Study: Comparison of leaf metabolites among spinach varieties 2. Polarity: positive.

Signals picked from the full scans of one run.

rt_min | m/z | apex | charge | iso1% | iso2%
24.03 | 677.282 | 5.6e4 | 1 | 44 | -
24.03 | 690.981 | 4.6e4 | - | - | -
24.06 | 979.446 | 7.5e4 | 1 | 63 | -
24.13 | 235.180 | 8.1e4 | - | - | -
24.13 | 614.204 | 5.6e4 | - | - | -
24.13 | 690.974 | 5.6e4 | - | - | -
24.13 | 379.039 | 4.9e4 | - | - | -
24.17 | 979.948 | 6.0e4 | 2 | 78 | -
24.20 | 1032.223 | 1.2e5 | 1 | 46 | 20
24.20 | 614.212 | 5.2e4 | - | - | -
24.24 | 694.161 | 2.0e5 | 1 | 28 | 7
24.46 | 690.974 | 5.3e4 | - | - | -
24.46 | 614.204 | 4.9e4 | - | - | -
24.49 | 235.181 | 1.3e5 | 1 | 19 | -
24.52 | 690.956 | 5.3e4 | - | - | -
24.52 | 614.185 | 5.2e4 | - | - | -
24.55 | 540.947 | 6.0e4 | - | - | -
24.63 | 811.919 | 4.6e4 | - | - | -
24.66 | 235.180 | 7.8e4 | - | - | -
24.66 | 544.203 | 5.8e4 | - | - | -
24.66 | 789.698 | 5.4e4 | - | - | -
24.68 | 523.109 | 2.0e6 | 1 | 21 | 3
24.68 | 1045.208 | 2.1e5 | 1 | 47 | 22
24.68 | 614.213 | 6.1e4 | - | - | -
24.68 | 552.794 | 4.6e4 | - | - | -
24.71 | 552.813 | 5.6e4 | - | - | -
24.74 | 574.308 | 1.5e5 | 1 | 26 | -
24.74 | 691.008 | 6.7e4 | - | - | -
24.74 | 614.232 | 6.5e4 | - | - | -
24.74 | 789.720 | 5.3e4 | - | - | -
24.74 | 394.870 | 4.8e4 | - | - | -
24.74 | 552.807 | 4.6e4 | - | - | -
24.82 | 679.297 | 1.3e5 | 1 | 33 | -
24.84 | 690.975 | 5.5e4 | - | - | -
24.84 | 789.679 | 4.7e4 | - | - | -
24.90 | 235.181 | 1.5e5 | - | - | -
25.08 | 1118.720 | 8.9e4 | - | - | -
25.18 | 679.297 | 5.9e5 | 1 | 37 | 8
25.23 | 235.181 | 1.4e5 | - | - | -
25.32 | 811.417 | 1.9e5 | - | - | -
25.35 | 507.114 | 5.1e4 | - | - | -
25.38 | 614.236 | 5.0e4 | - | - | -
25.38 | 691.018 | 4.7e4 | - | - | -
25.43 | 690.992 | 5.1e4 | - | - | -
25.46 | 235.181 | 1.4e5 | 1 | 17 | -
25.46 | 614.217 | 5.0e4 | - | - | -
25.49 | 572.264 | 5.8e4 | - | - | -
25.54 | 537.124 | 1.8e6 | 1 | 25 | 3
25.54 | 1073.238 | 3.0e5 | 1 | 50 | 17
25.54 | 268.562 | 5.3e4 | - | - | -
25.57 | 690.983 | 6.4e4 | - | - | -
25.57 | 552.789 | 5.1e4 | - | - | -
25.57 | 394.854 | 4.9e4 | - | - | -
25.60 | 614.207 | 6.5e4 | - | - | -
25.70 | 677.282 | 1.3e5 | 1 | 35 | -
25.70 | 572.264 | 5.2e4 | - | - | -
25.73 | 614.195 | 4.7e4 | - | - | -
25.88 | 552.801 | 5.1e4 | - | - | -
26.02 | 690.993 | 5.9e4 | - | - | -
26.02 | 552.796 | 4.8e4 | - | - | -
26.05 | 614.219 | 5.8e4 | - | - | -
26.08 | 235.181 | 1.3e5 | - | - | -
26.14 | 1397.617 | 1.8e5 | 1 | 77 | 34
26.14 | 1414.643 | 8.4e4 | 1 | 68 | -
26.17 | 765.297 | 2.6e5 | 1 | 42 | -
26.23 | 235.181 | 1.5e5 | 1 | 18 | -
26.26 | 1265.576 | 9.3e4 | 1 | 48 | -
26.26 | 614.191 | 5.3e4 | - | - | -
26.32 | 690.974 | 5.3e4 | - | - | -
26.32 | 614.201 | 5.1e4 | - | - | -
26.35 | 763.282 | 9.2e4 | 1 | 44 | -
26.44 | 235.181 | 1.5e5 | - | - | -
26.54 | 614.217 | 4.9e4 | - | - | -
26.60 | 1282.602 | 1.9e5 | 1 | 54 | 21
26.64 | 1265.576 | 6.6e5 | 1 | 62 | 25
26.64 | 1266.078 | 7.5e4 | - | - | -
26.64 | 1103.523 | 5.0e4 | 1 | 57 | -
26.64 | 1119.519 | 5.0e4 | 1 | 67 | -
26.64 | 503.337 | 4.7e4 | - | - | -
26.67 | 614.227 | 5.6e4 | - | - | -
26.67 | 691.005 | 5.2e4 | - | - | -
26.71 | 690.994 | 4.8e4 | - | - | -
26.78 | 1133.535 | 2.4e5 | 1 | 55 | 20
26.78 | 1150.562 | 1.4e5 | 1 | 64 | 24
26.78 | 679.369 | 8.2e4 | - | - | -
26.81 | 235.181 | 1.2e5 | - | - | -
26.96 | 1367.607 | 1.0e5 | 1 | 61 | 36
27.06 | 235.181 | 1.5e5 | - | - | -
27.11 | 1235.565 | 4.7e4 | 1 | 70 | -
27.14 | 235.181 | 1.4e5 | - | - | -
27.19 | 260.547 | 7.2e4 | 2 | 21 | -
27.19 | 690.984 | 5.9e4 | - | - | -
27.25 | 521.093 | 2.7e6 | 1 | 23 | 3
27.25 | 1041.176 | 4.1e5 | 1 | 52 | 18
27.25 | 690.962 | 5.4e4 | - | - | -
27.28 | 614.207 | 6.4e4 | - | - | -
27.28 | 552.788 | 5.7e4 | - | - | -
27.28 | 394.848 | 5.1e4 | - | - | -
27.30 | 379.039 | 4.6e4 | - | - | -
27.38 | 690.993 | 4.6e4 | - | - | -
27.55 | 235.181 | 1.5e5 | - | - | -
27.55 | 1235.566 | 1.2e5 | 1 | 62 | 28
27.55 | 1252.592 | 5.3e4 | - | - | -
27.61 | 614.197 | 5.8e4 | - | - | -
27.61 | 552.780 | 4.6e4 | - | - | -
27.61 | 789.674 | 4.6e4 | - | - | -
27.64 | 1439.625 | 1.9e5 | 1 | 78 | 28
27.64 | 1456.654 | 8.0e4 | 1 | 73 | 36
27.64 | 690.968 | 4.8e4 | - | - | -
27.75 | 235.181 | 1.5e5 | 1 | 17 | -
27.78 | 1103.524 | 6.3e4 | 1 | 73 | -
27.84 | 552.792 | 4.9e4 | - | - | -
27.93 | 1307.586 | 2.6e5 | 1 | 61 | 29
27.93 | 690.997 | 5.2e4 | - | - | -
27.96 | 1324.612 | 1.1e5 | 1 | 63 | 27
27.99 | 614.235 | 5.5e4 | - | - | -
27.99 | 552.814 | 4.9e4 | - | - | -
28.08 | 505.098 | 3.3e5 | 1 | 22 | -
28.12 | 235.181 | 1.5e5 | - | - | -
28.15 | 267.554 | 5.9e4 | - | - | -
28.15 | 690.971 | 5.5e4 | - | - | -
28.15 | 789.678 | 4.6e4 | - | - | -
28.18 | 535.108 | 2.1e6 | 1 | 23 | 3
28.18 | 1069.208 | 4.6e5 | 1 | 55 | 22
28.18 | 614.197 | 5.4e4 | - | - | -
28.18 | 552.779 | 5.0e4 | - | - | -
28.26 | 614.211 | 5.2e4 | - | - | -
28.29 | 690.986 | 5.2e4 | - | - | -
28.34 | 235.181 | 1.6e5 | 1 | 15 | -
28.45 | 690.953 | 5.8e4 | - | - | -
28.45 | 552.767 | 4.8e4 | - | - | -
28.61 | 690.980 | 5.1e4 | - | - | -
28.63 | 614.200 | 5.1e4 | - | - | -
28.69 | 1409.616 | 2.7e5 | 1 | 71 | 31
28.69 | 600.296 | 1.5e5 | - | - | -
28.69 | 1426.642 | 7.3e4 | 1 | 69 | -
28.76 | 690.972 | 5.3e4 | - | - | -
28.79 | 690.991 | 5.8e4 | - | - | -
28.79 | 1175.545 | 4.7e4 | 1 | 63 | -
28.82 | 1307.585 | 4.9e5 | 1 | 74 | 22
28.82 | 1324.613 | 1.2e5 | 1 | 67 | 28
28.82 | 1308.088 | 6.9e4 | - | - | -
28.82 | 1145.534 | 5.8e4 | 1 | 81 | 20
28.86 | 807.790 | 9.2e4 | 3 | 110 | -
28.89 | 807.957 | 1.2e5 | 3 | 76 | -
28.89 | 691.023 | 4.6e4 | - | - | -
28.95 | 1277.576 | 6.4e4 | 1 | 66 | 29
28.95 | 844.642 | 6.2e4 | - | - | -
28.95 | 614.233 | 5.0e4 | - | - | -
28.98 | 844.475 | 7.5e4 | - | - | -
29.04 | 1192.572 | 5.1e4 | 1 | 63 | -
29.07 | 1175.543 | 6.1e4 | 1 | 62 | -
29.07 | 614.224 | 4.7e4 | - | - | -
29.10 | 235.181 | 1.5e5 | 1 | 17 | -
29.10 | 691.003 | 4.9e4 | - | - | -
29.10 | 844.141 | 4.9e4 | - | - | -
29.19 | 607.130 | 5.0e4 | 1 | 30 | -
29.22 | 614.212 | 4.8e4 | - | - | -
29.24 | 235.181 | 1.2e5 | - | - | -
29.24 | 541.281 | 4.7e4 | - | - | -
29.39 | 235.181 | 1.4e5 | - | - | -
29.48 | 690.986 | 5.3e4 | - | - | -
29.56 | 235.181 | 1.4e5 | - | - | -
29.62 | 235.181 | 1.4e5 | 1 | 19 | -
29.82 | 699.156 | 2.1e5 | 1 | 39 | 6
29.90 | 691.002 | 5.2e4 | - | - | -
29.90 | 614.225 | 4.9e4 | - | - | -
29.93 | 235.181 | 1.6e5 | - | - | -
29.96 | 552.800 | 4.9e4 | - | - | -
30.05 | 690.989 | 6.0e4 | - | - | -
30.05 | 614.215 | 5.9e4 | - | - | -
30.05 | 789.705 | 4.7e4 | - | - | -
30.08 | 1277.576 | 4.7e4 | 1 | 58 | -
30.10 | 540.613 | 1.3e5 | 1 | 10 | -
30.42 | 691.007 | 4.6e4 | - | - | -
30.59 | 691.016 | 4.7e4 | - | - | -
30.59 | 614.239 | 4.6e4 | - | - | -
30.62 | 235.181 | 1.3e5 | - | - | -
30.70 | 541.282 | 4.7e4 | - | - | -
30.82 | 713.171 | 2.5e5 | 1 | 38 | 7
30.87 | 235.181 | 1.7e5 | - | - | -
30.90 | 614.227 | 5.0e4 | - | - | -
30.96 | 793.385 | 5.7e4 | 1 | 39 | -
30.96 | 828.421 | 4.9e4 | 1 | 46 | -
30.99 | 552.806 | 5.0e4 | - | - | -
31.07 | 541.282 | 4.6e4 | - | - | -
31.13 | 993.153 | 6.2e4 | - | - | -
31.13 | 992.953 | 5.8e4 | - | - | -
31.19 | 691.004 | 5.3e4 | - | - | -
31.30 | 614.215 | 4.7e4 | - | - | -
31.30 | 690.990 | 4.7e4 | - | - | -
31.36 | 235.181 | 1.4e5 | - | - | -
31.38 | 731.292 | 1.5e5 | 1 | 46 | -
31.52 | 235.181 | 1.4e5 | - | - | -
31.52 | 614.198 | 4.9e4 | - | - | -
31.52 | 690.971 | 4.9e4 | - | - | -
31.78 | 235.181 | 1.7e5 | 1 | 15 | -
31.78 | 541.282 | 5.3e4 | - | - | -
32.06 | 614.222 | 5.7e4 | - | - | -
32.06 | 541.281 | 5.1e4 | - | - | -
32.06 | 789.704 | 4.8e4 | - | - | -
32.06 | 552.800 | 4.7e4 | - | - | -
32.12 | 1004.321 | 6.0e4 | - | - | -
32.18 | 614.247 | 5.9e4 | - | - | -
32.18 | 691.025 | 5.6e4 | - | - | -
32.18 | 552.823 | 4.8e4 | - | - | -
32.21 | 1004.071 | 4.8e4 | 2 | 83 | -
32.30 | 690.987 | 5.2e4 | - | - | -
32.38 | 235.181 | 1.3e5 | - | - | -
32.43 | 697.140 | 4.7e5 | 1 | 38 | 9
32.54 | 235.181 | 1.6e5 | 1 | 16 | -
32.76 | 649.343 | 1.8e5 | 1 | 31 | -
32.76 | 666.370 | 1.5e5 | 1 | 34 | -
32.86 | 614.225 | 5.3e4 | - | - | -
32.86 | 691.001 | 4.7e4 | - | - | -
32.88 | 316.285 | 5.7e4 | - | - | -
32.91 | 690.976 | 5.0e4 | - | - | -
32.99 | 789.693 | 5.0e4 | - | - | -
33.02 | 614.212 | 6.1e4 | - | - | -
33.02 | 552.792 | 5.4e4 | - | - | -
33.08 | 235.181 | 1.6e5 | - | - | -
33.16 | 697.140 | 5.9e4 | 1 | 40 | -
33.22 | 235.181 | 1.6e5 | - | - | -
33.22 | 541.282 | 5.3e4 | - | - | -
33.27 | 614.206 | 5.0e4 | - | - | -
33.33 | 614.216 | 4.7e4 | - | - | -
33.39 | 649.343 | 1.6e5 | 1 | 35 | -
33.39 | 666.370 | 1.2e5 | 1 | 33 | -
33.50 | 711.156 | 3.3e5 | 1 | 39 | 8
33.53 | 614.197 | 4.7e4 | - | - | -
33.58 | 810.414 | 5.4e5 | - | - | -
33.67 | 540.947 | 1.3e5 | 3 | 54 | -
33.73 | 235.181 | 1.6e5 | 1 | 17 | -
33.81 | 690.987 | 5.0e4 | - | - | -
33.89 | 681.145 | 1.9e5 | 1 | 37 | 10
33.92 | 541.281 | 5.7e4 | - | - | -
33.97 | 614.206 | 4.8e4 | - | - | -
34.06 | 235.181 | 1.6e5 | - | - | -
34.15 | 235.181 | 1.4e5 | - | - | -
34.18 | 690.977 | 5.3e4 | - | - | -
34.39 | 690.996 | 5.4e4 | - | - | -
34.48 | 541.281 | 6.0e4 | - | - | -
34.57 | 235.181 | 1.5e5 | - | - | -
34.78 | 235.181 | 1.5e5 | - | - | -
34.78 | 336.290 | 6.2e4 | - | - | -
34.78 | 614.206 | 4.8e4 | - | - | -
34.90 | 690.965 | 5.4e4 | - | - | -
34.90 | 614.193 | 4.8e4 | - | - | -
34.93 | 690.978 | 4.8e4 | - | - | -
34.96 | 235.181 | 1.6e5 | 1 | 19 | -
35.26 | 691.011 | 5.4e4 | - | - | -
35.26 | 614.234 | 4.9e4 | - | - | -
35.35 | 235.181 | 1.6e5 | - | - | -
35.47 | 690.994 | 6.0e4 | - | - | -
35.50 | 235.181 | 1.6e5 | - | - | -
35.50 | 614.214 | 5.5e4 | - | - | -
35.53 | 541.281 | 6.1e4 | - | - | -
35.92 | 1092.312 | 5.9e4 | - | - | -
35.98 | 691.008 | 5.1e4 | - | - | -
36.01 | 353.269 | 5.4e4 | - | - | -
36.01 | 614.230 | 5.2e4 | - | - | -
36.04 | 677.374 | 1.3e6 | 1 | 36 | 7
36.04 | 694.401 | 4.4e5 | 1 | 39 | 9
36.04 | 659.364 | 2.9e5 | 1 | 33 | -
36.04 | 1353.738 | 1.3e5 | 1 | 59 | 22
36.04 | 497.312 | 9.7e4 | 1 | 46 | -
36.04 | 515.322 | 9.3e4 | 1 | 37 | -
36.04 | 1370.764 | 8.7e4 | 1 | 72 | 31
36.04 | 1148.597 | 4.7e4 | 2 | 100 | -
36.04 | 1285.644 | 4.6e4 | 1 | 74 | -
36.11 | 614.206 | 6.4e4 | - | - | -
36.11 | 690.976 | 6.3e4 | - | - | -
36.11 | 552.785 | 5.4e4 | - | - | -
36.20 | 235.181 | 1.6e5 | - | - | -
36.26 | 541.281 | 5.6e4 | - | - | -
36.29 | 811.417 | 2.1e5 | - | - | -
36.29 | 690.962 | 5.1e4 | - | - | -
36.29 | 614.192 | 4.9e4 | - | - | -
36.36 | 1232.353 | 6.9e4 | 3 | 242 | -
36.36 | 614.204 | 5.4e4 | - | - | -
36.39 | 690.973 | 5.4e4 | - | - | -
36.45 | 235.181 | 1.6e5 | 1 | 22 | -
36.49 | 541.282 | 6.2e4 | - | - | -
36.52 | 823.374 | 6.0e4 | 1 | 43 | -
36.60 | 487.291 | 9.8e4 | 1 | 33 | -
36.60 | 469.280 | 8.6e4 | 1 | 36 | -
36.60 | 504.317 | 8.5e4 | - | - | -
36.60 | 552.798 | 7.6e4 | - | - | -
36.60 | 425.231 | 5.3e4 | - | - | -
36.60 | 502.545 | 5.0e4 | - | - | -
36.62 | 614.209 | 9.4e4 | - | - | -
36.62 | 552.791 | 7.7e4 | - | - | -
36.62 | 789.699 | 7.0e4 | - | - | -
36.62 | 394.852 | 6.3e4 | - | - | -
36.62 | 425.226 | 5.9e4 | - | - | -
36.62 | 502.538 | 5.8e4 | - | - | -
36.62 | 921.310 | 5.4e4 | - | - | -
36.62 | 1381.929 | 5.4e4 | - | - | -
36.62 | 368.530 | 4.8e4 | - | - | -
36.62 | 460.660 | 4.8e4 | - | - | -
36.68 | 253.087 | 2.2e6 | 1 | 16 | 1
36.68 | 505.165 | 3.3e5 | 1 | 28 | 5
36.68 | 691.014 | 8.7e4 | - | - | -
36.68 | 929.451 | 6.5e4 | 1 | 56 | -
36.68 | 394.870 | 6.5e4 | - | - | -
36.68 | 789.724 | 6.1e4 | - | - | -
36.68 | 425.241 | 5.8e4 | - | - | -
36.68 | 460.680 | 5.5e4 | - | - | -
36.71 | 690.988 | 9.6e4 | - | - | -
36.71 | 1370.763 | 7.3e4 | 1 | 106 | 47
36.71 | 677.356 | 5.2e4 | 1 | 28 | -
36.73 | 677.374 | 1.1e6 | 1 | 36 | 8
36.73 | 694.401 | 4.5e5 | 1 | 33 | 7
36.73 | 515.322 | 2.0e5 | 1 | 28 | -
36.73 | 1353.738 | 1.5e5 | 1 | 67 | 27
36.73 | 659.364 | 9.1e4 | 1 | 27 | -
36.73 | 614.218 | 8.7e4 | - | - | -
36.73 | 394.859 | 6.0e4 | - | - | -
36.73 | 460.667 | 5.8e4 | - | - | -
36.73 | 353.269 | 5.7e4 | - | - | -
36.73 | 1105.565 | 5.3e4 | - | - | -
36.76 | 691.004 | 6.7e4 | - | - | -
36.76 | 614.228 | 6.4e4 | - | - | -
36.76 | 552.806 | 5.5e4 | - | - | -
36.82 | 235.181 | 1.5e5 | - | - | -
36.88 | 614.203 | 4.6e4 | - | - | -
36.99 | 380.033 | 1.0e5 | - | - | -
37.02 | 691.005 | 5.1e4 | - | - | -
37.08 | 691.019 | 5.3e4 | - | - | -
37.08 | 614.237 | 4.9e4 | - | - | -
37.13 | 476.278 | 1.3e5 | 1 | 20 | -
37.16 | 487.291 | 2.2e5 | 1 | 26 | -
37.16 | 504.317 | 1.8e5 | 1 | 24 | -
37.22 | 235.181 | 1.7e5 | - | - | -
37.25 | 599.410 | 8.3e4 | 1 | 38 | -
37.30 | 614.219 | 4.7e4 | - | - | -
37.44 | 364.322 | 3.5e5 | 1 | 25 | -
37.72 | 235.181 | 1.6e5 | 1 | 19 | -
37.77 | 476.278 | 3.7e5 | 1 | 21 | -
37.77 | 614.226 | 5.0e4 | - | - | -
37.79 | 691.013 | 4.6e4 | - | - | -
37.90 | 235.181 | 1.7e5 | 1 | 15 | -
38.13 | 235.181 | 1.7e5 | - | - | -
38.13 | 614.221 | 5.0e4 | - | - | -
38.29 | 614.234 | 5.2e4 | - | - | -
38.41 | 552.810 | 4.8e4 | - | - | -
38.47 | 235.181 | 1.6e5 | 1 | 16 | -
38.59 | 691.012 | 5.7e4 | - | - | -
38.59 | 614.241 | 5.5e4 | - | - | -
38.68 | 810.915 | 4.6e5 | - | - | -
38.71 | 235.181 | 1.7e5 | - | - | -
38.76 | 541.282 | 5.9e4 | - | - | -
38.76 | 691.020 | 4.7e4 | - | - | -
38.81 | 518.325 | 1.0e5 | 1 | 26 | -
38.84 | 691.033 | 4.9e4 | - | - | -
38.87 | 541.282 | 7.6e4 | - | - | -
38.96 | 540.613 | 2.1e5 | - | - | -
39.20 | 235.181 | 1.6e5 | - | - | -
39.34 | 811.918 | 8.2e4 | - | - | -
39.40 | 541.281 | 5.8e4 | - | - | -
39.50 | 235.181 | 1.5e5 | 1 | 20 | -
39.50 | 614.245 | 5.2e4 | - | - | -
39.53 | 518.325 | 5.0e5 | 1 | 29 | 4
39.55 | 478.293 | 3.3e5 | 1 | 23 | -
39.62 | 1102.813 | 4.6e4 | - | - | -
39.68 | 235.181 | 1.6e5 | - | - | -
39.70 | 614.232 | 4.8e4 | - | - | -
39.73 | 691.009 | 5.0e4 | - | - | -
39.76 | 655.390 | 3.7e5 | 1 | 32 | 6
39.76 | 672.417 | 1.7e5 | 1 | 30 | -
39.76 | 235.181 | 1.6e5 | - | - | -
39.76 | 637.380 | 7.9e4 | 1 | 28 | -
39.80 | 552.808 | 4.6e4 | - | - | -
39.82 | 541.281 | 6.2e4 | - | - | -
39.82 | 614.224 | 5.3e4 | - | - | -
39.82 | 690.997 | 5.2e4 | - | - | -
39.85 | 599.410 | 2.5e5 | 1 | 38 | 10
39.85 | 690.978 | 4.7e4 | - | - | -
39.88 | 614.214 | 5.7e4 | - | - | -
39.88 | 552.794 | 5.1e4 | - | - | -
39.91 | 540.947 | 1.6e5 | - | - | -
39.94 | 541.282 | 6.4e4 | - | - | -
39.96 | 691.019 | 5.1e4 | - | - | -
39.96 | 614.238 | 4.9e4 | - | - | -
40.02 | 235.181 | 1.7e5 | - | - | -
40.14 | 691.006 | 4.8e4 | - | - | -
40.25 | 235.181 | 1.6e5 | 1 | 16 | -
40.25 | 614.210 | 5.4e4 | - | - | -
40.27 | 478.293 | 4.1e5 | 1 | 25 | 3
40.30 | 690.995 | 5.2e4 | - | - | -
40.44 | 235.181 | 1.4e5 | - | - | -
40.44 | 497.312 | 8.2e4 | 1 | 32 | -
40.47 | 532.349 | 9.7e4 | 1 | 36 | -
40.47 | 515.322 | 7.1e4 | 1 | 26 | -
40.52 | 235.181 | 1.6e5 | 1 | 19 | -
40.52 | 614.227 | 4.6e4 | - | - | -
40.67 | 655.390 | 1.7e5 | 1 | 32 | 7
40.67 | 672.417 | 1.0e5 | 1 | 40 | -
40.86 | 235.181 | 1.6e5 | - | - | -
40.88 | 483.272 | 9.7e4 | 1 | 21 | -
